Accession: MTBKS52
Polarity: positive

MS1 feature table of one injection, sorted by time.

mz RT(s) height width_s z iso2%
258.908 429 1.8e1 4 - -
112.526 430 1.7e1 4 - -
100.508 431 1.9e1 11 - -
100.015 431 8.8e0 9 - -
102.087 431 5.9e0 5 - -
124.951 431 4.1e0 6 - -
117.932 432 7.1e0 5 - -
159.967 433 3.6e1 8 - -
331.057 433 1.6e1 4 - -
140.996 433 8.6e0 4 - -
115.964 435 1.4e1 3 - -
113.964 436 3.2e1 6 - -
171.995 436 2.8e1 7 - -
112.018 439 7.6e1 19 - -
128.951 439 4.3e1 10 - -
113.017 440 1.4e1 7 - -
139.024 440 1.3e1 4 - -
100.507 441 2.1e1 4 - -
140.992 441 9.1e0 5 - -
182.987 442 3.6e1 6 - -
182.011 442 3.0e0 5 - -
102.024 442 1.6e1 5 - -
184.982 443 4.4e1 5 - -
156.961 443 2.3e1 5 - -
153.986 443 9.1e0 3 - -
155.983 443 6.1e0 5 - -
143.961 444 2.2e1 5 - -
101.040 444 9.1e0 3 - -
149.954 444 2.3e1 8 - -
100.515 446 2.4e1 5 - -
111.522 446 2.6e1 11 - -
176.980 446 7.2e0 6 - -
139.026 447 1.5e1 5 - -
110.522 447 9.1e0 7 - -
101.509 447 5.1e0 4 - -
112.019 447 7.8e1 3 - -
113.969 447 4.3e1 11 - -
258.889 447 1.9e1 6 - -
112.511 447 1.2e1 6 - -
143.982 447 8.7e0 4 - -
